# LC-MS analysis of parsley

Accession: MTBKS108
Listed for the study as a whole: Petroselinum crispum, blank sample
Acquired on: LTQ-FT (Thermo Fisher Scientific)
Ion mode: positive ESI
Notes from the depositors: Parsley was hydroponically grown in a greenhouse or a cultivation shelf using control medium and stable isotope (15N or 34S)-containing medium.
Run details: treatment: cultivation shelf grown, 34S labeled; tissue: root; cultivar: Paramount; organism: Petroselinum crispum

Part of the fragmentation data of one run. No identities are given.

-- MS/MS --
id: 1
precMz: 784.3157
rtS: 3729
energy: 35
274.1810  6, 377.1743  11, 379.1279  11, 488.3411  9, 490.2573  8, 506.2677  10,
508.2708  10, 511.3815  3, 525.3281  6, 527.3245  8, 580.3424  6, 637.3426  6,
655.2795  100, 709.3027  5, 766.3967  15

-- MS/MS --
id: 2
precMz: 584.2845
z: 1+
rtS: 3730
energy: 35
181.0572  6, 274.1238  5, 275.2484  12, 308.1555  9, 309.2102  4, 310.2036  9,
326.1349  12, 329.2303  5, 347.1225  12, 365.3916  21, 383.2360  5, 404.2141  6,
405.3169  9, 419.4349  6, 423.1763  12, 436.2140  5, 437.3061  57, 454.3206  7,
455.2908  48, 475.7090  23, 476.3351  100, 491.2725  6, 508.3556  4, 509.3295  40,
552.2101  67, 565.7437  27, 566.3842  59, 574.3126  3

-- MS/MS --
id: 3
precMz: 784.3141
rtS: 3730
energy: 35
274.2003  7, 377.2597  13, 379.2497  10, 488.2666  8, 490.3145  8, 506.3152  9,
508.2155  7, 511.3491  3, 525.3890  6, 527.3250  7, 580.3262  5, 637.3232  6,
655.2902  100, 709.3183  5, 766.3757  13

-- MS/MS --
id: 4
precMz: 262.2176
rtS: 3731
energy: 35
79.9318  4, 80.9645  5, 82.9595  4, 92.9837  3, 93.9294  3, 95.0361  8,
95.9857  16, 107.0005  4, 109.0718  7, 110.0080  4, 119.9961  4, 120.9346  5,
121.9603  11, 124.0385  13, 134.8939  3, 136.0166  24, 138.0367  11, 150.0664  22,
163.0139  6, 164.0036  12, 178.1433  6, 192.1643  3, 206.1418  100, 218.1713  15,
220.2449  11, 233.2132  18, 234.2420  56, 244.1771  22

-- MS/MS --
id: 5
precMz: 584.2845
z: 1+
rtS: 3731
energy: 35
287.2727  13, 310.1014  30, 311.1022  13, 365.3137  47, 383.2948  13, 404.4881  16,
405.3260  25, 406.3975  9, 418.9716  17, 423.4001  30, 424.2355  10, 437.2137  83,
438.1672  52, 446.2841  10, 455.1959  100, 456.3052  43, 476.1732  20, 477.1151  26,
491.1132  21, 492.3466  18, 509.3222  61, 510.3151  30, 549.2339  9, 552.3442  27,
553.1719  21, 566.2870  65, 567.2708  89, 576.0100  12

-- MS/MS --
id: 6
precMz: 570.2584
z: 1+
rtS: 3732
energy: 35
181.0049  6, 235.0549  3, 274.0678  8, 275.1734  7, 276.1234  7, 277.2663  9,
278.2216  6, 318.2823  4, 319.2288  6, 320.2354  6, 403.2925  8, 404.3591  15,
405.2703  14, 406.2660  5, 407.3412  11, 408.2736  10, 421.2473  5, 422.2224  15,
423.2606  23, 424.2676  3, 441.2204  30, 476.3164  7, 477.3535  11, 495.3747  8,
508.4520  5, 524.3452  5, 551.4254  39, 552.3225  100

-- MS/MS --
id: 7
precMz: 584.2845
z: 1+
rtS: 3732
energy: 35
181.0214  7, 274.1436  3, 275.1116  9, 308.1035  10, 309.1614  9, 310.1527  8,
326.0905  6, 329.2576  8, 347.2408  9, 365.2946  18, 404.3707  6, 405.3910  12,
419.3423  11, 423.3226  10, 437.1547  62, 454.3069  11, 455.2244  52, 476.2786  100,
481.2177  4, 508.3170  3, 509.3729  29, 518.6177  4, 548.3206  5, 552.3109  56,
565.5645  18, 566.3633  44, 567.1946  4, 574.4515  6

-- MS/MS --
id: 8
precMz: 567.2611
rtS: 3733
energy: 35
178.8893  5, 233.2541  4, 274.1981  5, 275.3401  8, 316.1603  5, 386.3153  6,
401.3009  18, 404.4031  20, 418.5072  4, 419.3373  16, 437.4005  5, 473.2728  17,
491.2821  7, 501.7667  4, 548.2578  100, 549.3220  8

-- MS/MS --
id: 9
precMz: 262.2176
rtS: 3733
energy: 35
79.9153  3, 80.9717  5, 92.9588  3, 93.9706  5, 94.9366  8, 95.9675  18,
106.9784  3, 109.0123  7, 109.9045  4, 120.0401  4, 121.0338  4, 122.0072  11,
123.9460  17, 135.9763  26, 138.0338  9, 150.0004  22, 163.0573  5, 164.0434  11,
177.1224  3, 178.1453  4, 206.2209  100, 218.2086  13, 219.1916  3, 220.2546  13,
233.1400  22, 234.2159  59, 244.2203  20

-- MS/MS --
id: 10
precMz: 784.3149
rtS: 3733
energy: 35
274.1768  6, 377.1931  11, 379.1430  11, 488.3204  10, 490.3085  9, 506.1099  8,
508.2421  11, 511.3206  4, 525.4045  6, 527.3057  7, 580.2763  6, 637.3602  8,
655.2869  100, 709.3725  5, 765.8062  6, 766.5001  12

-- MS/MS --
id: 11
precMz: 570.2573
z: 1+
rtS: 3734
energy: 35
181.0140  7, 235.1586  3, 274.1448  6, 275.0666  6, 276.0859  7, 277.2100  6,
278.2212  5, 279.1545  3, 319.3434  4, 320.3206  6, 403.4833  6, 404.4534  8,
405.3170  11, 406.3250  4, 407.2764  9, 408.3405  11, 421.2765  6, 422.2960  15,
423.2534  19, 424.2747  3, 441.3079  29, 476.3123  6, 477.3138  11, 495.3400  6,
524.3328  3, 550.5886  5, 551.3150  32, 552.2795  100

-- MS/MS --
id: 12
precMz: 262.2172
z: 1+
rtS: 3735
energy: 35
79.9657  4, 80.9114  6, 93.0204  4, 94.0215  5, 94.9340  10, 96.0042  20,
106.9258  5, 109.0825  9, 109.9610  5, 121.0626  4, 122.0252  11, 123.0569  5,
124.0528  18, 135.0885  4, 136.0249  27, 138.0582  9, 150.0546  21, 163.0493  4,
164.0776  12, 177.1436  4, 178.0587  5, 206.1870  100, 218.1702  14, 219.2164  5,
220.1812  12, 233.1427  25, 234.1820  66, 244.2067  23

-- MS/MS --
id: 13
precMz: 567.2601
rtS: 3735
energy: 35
179.0034  6, 214.9717  5, 273.1632  3, 274.1319  7, 275.3253  6, 316.3158  6,
317.3441  3, 386.2133  5, 388.4216  3, 401.2674  18, 402.2582  3, 404.2869  14,
419.2336  21, 420.1834  4, 437.1489  9, 473.3541  9, 491.2944  19, 492.3234  5,
504.4320  3, 520.3250  4, 530.4141  5, 548.2752  100, 549.3724  31

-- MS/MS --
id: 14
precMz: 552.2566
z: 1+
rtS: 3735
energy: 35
180.9998  13, 243.1048  4, 277.1949  6, 310.1478  4, 320.2597  3, 372.3664  14,
405.2298  100, 423.1410  83, 477.2925  18, 533.4531  4, 534.3118  4

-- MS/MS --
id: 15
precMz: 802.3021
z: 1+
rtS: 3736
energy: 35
580.3499  12, 597.2125  4, 598.2890  10, 654.5226  16, 655.3157  100, 671.5568  6,
672.5928  31, 673.3359  61, 727.3331  12, 783.5391  4, 784.4022  11

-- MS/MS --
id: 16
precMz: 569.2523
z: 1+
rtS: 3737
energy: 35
181.1092  7, 235.1380  4, 241.1153  3, 274.1739  5, 275.1837  8, 277.2175  8,
318.2726  9, 403.2908  20, 406.2496  15, 421.2374  22, 439.2291  5, 475.3113  13,
493.3125  3, 550.2715  100

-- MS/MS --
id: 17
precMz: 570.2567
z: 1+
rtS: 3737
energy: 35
181.0385  5, 274.1219  3, 275.1345  5, 276.1558  4, 278.2416  5, 319.2513  5,
403.2267  4, 404.2634  16, 406.3027  3, 407.3790  10, 421.2562  6, 422.3005  19,
440.1477  4, 441.3104  5, 476.3251  11, 551.2869  100, 552.3143  8

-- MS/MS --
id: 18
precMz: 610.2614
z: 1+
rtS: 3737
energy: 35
247.1219  4, 301.1829  9, 318.3221  4, 360.2056  10, 378.3173  5, 430.3328  14,
463.2660  20, 491.4209  7, 507.3936  6, 517.3876  4, 535.2808  100, 566.3099  22,
574.2905  10, 592.2465  18

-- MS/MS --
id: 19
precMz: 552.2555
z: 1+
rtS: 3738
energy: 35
180.9839  15, 243.1516  3, 277.2385  6, 310.2079  4, 320.2035  4, 372.4543  13,
405.2368  100, 423.1039  88, 477.3231  22, 533.3911  6, 534.3632  6

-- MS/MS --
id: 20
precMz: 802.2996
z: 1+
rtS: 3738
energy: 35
580.3375  11, 597.2098  3, 598.3402  6, 655.2696  100, 671.6042  4, 672.4945  15,
673.3044  62, 726.2840  3, 727.4019  11, 784.3335  11

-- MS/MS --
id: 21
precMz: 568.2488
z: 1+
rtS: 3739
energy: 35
181.0941  7, 235.1127  4, 241.1297  3, 274.1187  6, 275.2665  7, 277.1542  8,
318.2492  9, 403.3276  20, 406.2823  15, 421.2603  22, 439.1436  5, 475.3339  12,
493.2656  3, 506.4127  3, 532.3158  3, 550.2592  100

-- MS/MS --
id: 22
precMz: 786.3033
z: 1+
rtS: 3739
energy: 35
329.2155  8, 379.2445  8, 459.4334  4, 490.1687  6, 508.2634  6, 513.3265  4,
527.4175  4, 582.4070  5, 588.4639  3, 639.3698  6, 657.2510  100, 711.3550  3,
768.2966  9

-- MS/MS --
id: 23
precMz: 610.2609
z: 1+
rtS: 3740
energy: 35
247.0515  4, 301.2522  8, 318.2525  4, 360.2582  8, 378.3680  5, 430.2663  13,
463.2514  21, 472.3776  4, 491.3309  7, 507.3232  8, 517.3870  4, 534.6961  9,
535.3958  100, 566.3431  23, 574.3686  10, 592.3287  21

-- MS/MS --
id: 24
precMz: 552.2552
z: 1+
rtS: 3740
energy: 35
181.0456  16, 243.2072  4, 273.9031  3, 277.1963  10, 310.0832  4, 372.2801  35,
404.6510  10, 405.2897  100, 406.2330  3, 423.1761  88, 476.7690  3, 477.4105  22,
505.4748  3, 533.4835  8, 534.3904  13, 535.3208  6, 542.7609  3

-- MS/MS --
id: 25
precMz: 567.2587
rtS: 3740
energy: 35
178.9823  7, 233.0253  6, 240.9819  4, 271.1430  3, 273.1354  9, 274.1807  8,
275.2348  8, 316.3029  8, 317.3331  4, 386.3137  8, 401.2675  18, 402.3859  6,
404.2787  10, 405.2977  3, 419.2712  21, 420.3319  8, 437.1128  12, 438.2482  3,
473.2415  10, 474.3846  4, 491.2642  31, 492.4872  9, 504.3277  5, 548.3113  100,
549.2656  42

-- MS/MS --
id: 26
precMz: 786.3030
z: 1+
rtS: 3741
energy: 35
329.2610  12, 379.2513  4, 459.4026  5, 508.3221  3, 513.3719  4, 582.2784  5,
588.3046  5, 639.3751  6, 657.2620  100, 768.3638  6

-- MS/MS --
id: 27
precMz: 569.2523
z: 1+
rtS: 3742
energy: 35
181.1108  7, 235.0915  4, 241.1449  3, 274.0671  6, 275.2078  8, 277.2461  7,
318.2710  8, 403.3124  19, 406.2892  15, 421.2726  23, 439.1188  5, 475.3356  13,
493.2691  3, 506.4333  3, 532.3306  3, 550.2831  100

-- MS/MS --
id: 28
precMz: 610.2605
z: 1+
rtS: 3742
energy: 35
247.1194  4, 301.1895  9, 318.2633  4, 360.2393  7, 378.2698  6, 430.2711  13,
463.2479  20, 489.2482  3, 491.3713  7, 507.3566  6, 517.4101  4, 535.2542  100,
566.3514  20, 574.3932  8, 592.2706  19

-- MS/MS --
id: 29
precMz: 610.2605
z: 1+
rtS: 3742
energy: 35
247.0893  5, 293.2418  4, 301.1858  11, 302.3137  3, 318.3789  4, 319.2356  4,
360.3031  7, 361.3696  3, 378.1943  5, 430.2741  13, 431.3144  5, 463.2778  20,
464.3060  10, 472.2433  4, 491.3138  6, 492.4158  3, 507.2636  6, 517.3248  5,
535.3074  100, 536.2918  42, 566.3260  22, 567.4033  10, 574.3422  7, 575.3151  4,
592.3047  20, 593.3223  9

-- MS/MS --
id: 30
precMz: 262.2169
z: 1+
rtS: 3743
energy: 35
83.0270  4, 83.8658  27, 93.9456  5, 94.9249  6, 95.9931  12, 107.0029  4,
108.0234  3, 108.9629  5, 109.9558  3, 120.9640  5, 122.0530  9, 124.0517  15,
135.9769  23, 137.0430  4, 138.0505  13, 150.0767  21, 163.1155  5, 164.0619  12,
177.1404  3, 178.1550  6, 206.1469  100, 207.1421  25, 218.1935  11, 219.2552  6,
234.2126  50, 235.2138  15, 244.2196  16, 245.2976  6

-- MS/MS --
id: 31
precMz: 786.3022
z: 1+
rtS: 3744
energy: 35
329.2834  12, 459.3539  7, 513.3290  4, 582.3320  5, 588.2905  7, 639.4363  7,
657.2565  100, 768.3511  4

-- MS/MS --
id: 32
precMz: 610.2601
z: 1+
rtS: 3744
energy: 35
247.0575  5, 283.2084  3, 293.2296  3, 301.1953  12, 302.3445  3, 318.3152  4,
319.3347  4, 360.2593  7, 361.2708  3, 378.2975  6, 430.2808  16, 431.2799  6,
463.2452  20, 464.3878  9, 472.2480  4, 489.3135  4, 491.3699  6, 507.2927  7,
517.3143  4, 535.3098  100, 536.2534  49, 566.4122  21, 567.4719  11, 574.3571  8,
575.4051  5, 592.3007  20, 593.4440  10

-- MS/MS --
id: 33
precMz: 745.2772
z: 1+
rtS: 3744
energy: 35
336.2701  3, 382.2348  4, 493.3376  5, 554.2744  5, 598.3231  11, 614.5643  4,
615.6049  17, 616.3936  100, 726.3273  4, 727.4269  7

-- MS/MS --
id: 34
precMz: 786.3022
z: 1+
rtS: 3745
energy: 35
329.2047  12, 330.2452  9, 459.2403  6, 460.2869  8, 514.3286  5, 583.3747  5,
588.4104  4, 589.2828  9, 640.3765  7, 657.5136  28, 658.3861  100, 659.4233  13,
769.3151  6

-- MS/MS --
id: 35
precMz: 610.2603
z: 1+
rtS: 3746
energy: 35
247.1870  5, 293.2274  3, 301.2443  11, 318.2359  4, 319.2590  4, 360.2731  7,
378.3098  5, 430.2895  15, 431.3099  5, 463.3685  18, 464.3666  9, 472.3290  4,
491.3547  6, 507.3660  6, 517.2786  4, 535.3130  100, 536.2936  43, 566.2936  23,
567.3973  9, 574.3581  7, 575.3373  4, 592.3423  19, 593.3234  9

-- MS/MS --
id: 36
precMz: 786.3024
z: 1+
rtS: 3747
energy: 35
329.1960  13, 330.2583  10, 459.3088  6, 460.2549  8, 514.2961  4, 583.2811  5,
588.4244  5, 589.2980  10, 640.3481  8, 657.5035  26, 658.3893  100, 659.3307  14,
769.3045  6

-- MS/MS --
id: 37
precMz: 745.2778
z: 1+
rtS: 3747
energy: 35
382.1810  5, 493.3937  6, 554.4042  6, 598.2864  12, 615.4229  14, 616.2809  100,
726.2080  4, 727.3041  7

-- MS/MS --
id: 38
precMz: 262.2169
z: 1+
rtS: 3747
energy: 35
80.9413  4, 83.9566  39, 84.9810  5, 93.9161  5, 94.8952  7, 95.9866  14,
108.0227  4, 108.9895  6, 122.0538  9, 123.1072  4, 123.9472  16, 135.9831  24,
136.9784  5, 138.0511  11, 150.0097  22, 164.0952  11, 178.1306  5, 206.1354  100,
207.1274  34, 218.2692  12, 219.1891  8, 220.2313  10, 221.2634  4, 233.1372  10,
234.1944  50, 235.2739  18, 244.1928  16, 245.2829  10

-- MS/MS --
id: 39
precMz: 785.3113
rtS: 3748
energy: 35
327.2973  6, 329.2742  7, 457.2514  7, 511.3323  4, 580.2601  5, 586.2985  9,
637.3926  7, 655.3775  100, 656.4392  21, 766.3765  4

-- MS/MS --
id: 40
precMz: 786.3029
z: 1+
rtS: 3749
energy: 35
329.3040  14, 459.3228  8, 513.3490  4, 582.4335  5, 588.3240  8, 639.3694  7,
657.3617  100, 658.3044  6, 768.3370  4

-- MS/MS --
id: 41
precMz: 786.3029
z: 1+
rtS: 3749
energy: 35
329.2525  14, 330.2531  11, 459.3109  6, 460.2881  9, 514.3035  6, 583.3784  5,
588.2846  4, 589.2667  12, 640.3475  8, 657.5064  28, 658.3977  100, 659.3661  17,
769.3243  6

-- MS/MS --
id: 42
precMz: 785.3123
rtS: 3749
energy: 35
327.2120  7, 329.3032  7, 457.2741  9, 511.4245  4, 580.3020  5, 586.2750  7,
637.3446  8, 655.3848  100, 656.4179  26, 766.3832  5

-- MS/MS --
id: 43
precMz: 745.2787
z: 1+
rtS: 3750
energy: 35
382.1096  3, 493.3417  5, 554.3897  6, 598.2596  13, 615.4144  18, 616.2697  100,
726.3679  9, 727.3629  6

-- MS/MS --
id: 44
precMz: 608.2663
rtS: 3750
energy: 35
245.1582  5, 301.2404  9, 358.2775  5, 376.3544  6, 430.3831  10, 461.3765  17,
487.3172  3, 489.4413  4, 505.3370  5, 515.3347  4, 533.2851  100, 564.3685  18,
572.4184  6, 590.3965  20

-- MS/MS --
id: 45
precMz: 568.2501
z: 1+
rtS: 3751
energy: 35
181.0701  8, 217.0436  3, 235.0553  5, 241.1945  4, 274.1293  7, 275.1681  9,
277.2763  9, 318.2508  10, 388.3701  5, 403.2646  23, 406.2571  17, 421.2557  33,
439.2039  6, 475.3420  15, 492.2697  4, 493.3181  6, 506.3702  4, 522.2066  4,
532.3307  4, 550.2610  100

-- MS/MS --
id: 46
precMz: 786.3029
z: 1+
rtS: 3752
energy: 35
329.2353  15, 459.2983  10, 513.3468  4, 582.3005  5, 588.2717  9, 639.3651  7,
657.3476  100, 658.3414  11, 768.3282  4

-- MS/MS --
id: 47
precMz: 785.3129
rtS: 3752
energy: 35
327.2302  5, 329.2000  7, 457.2388  8, 511.3356  3, 580.2170  5, 586.3516  8,
637.3450  8, 638.4261  3, 655.3387  100, 656.3499  26, 766.3893  4

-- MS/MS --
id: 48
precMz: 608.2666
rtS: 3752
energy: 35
245.0907  4, 271.0781  4, 272.1383  4, 283.2111  3, 301.1711  8, 318.2127  4,
358.2670  5, 376.3242  3, 412.2671  3, 430.2159  11, 461.3130  15, 470.2061  3,
476.1807  4, 487.3293  3, 489.3922  6, 505.2596  8, 515.2205  4, 533.3948  100,
564.3612  18, 572.3918  7, 589.7092  3, 590.3673  18

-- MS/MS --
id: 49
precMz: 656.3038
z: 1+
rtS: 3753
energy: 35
200.1064  16, 218.0943  23, 275.2145  12, 277.2130  9, 293.3199  3, 318.2668  8,
362.3356  10, 375.1984  8, 403.3203  25, 421.3055  43, 439.0281  3, 491.3584  3,
494.3358  4, 509.3761  100, 527.2961  16, 563.3533  6, 581.4599  5, 591.5154  4,
620.3019  5, 637.5147  11, 638.4111  75, 647.0311  4

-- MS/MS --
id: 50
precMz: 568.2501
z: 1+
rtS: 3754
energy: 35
181.0553  8, 235.1705  4, 241.1312  4, 274.1480  7, 275.1798  8, 277.2766  9,
318.1717  9, 388.4280  4, 403.3095  22, 406.2679  17, 421.2181  31, 439.0865  7,
475.3487  15, 492.1983  5, 493.3668  5, 506.3813  3, 522.2191  3, 532.3116  3,
550.2320  100

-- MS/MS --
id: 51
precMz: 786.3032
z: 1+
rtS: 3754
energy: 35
329.2542  14, 459.2835  9, 513.3582  4, 582.3403  5, 588.2872  9, 639.3719  7,
657.3061  100, 658.3549  10, 768.3180  4
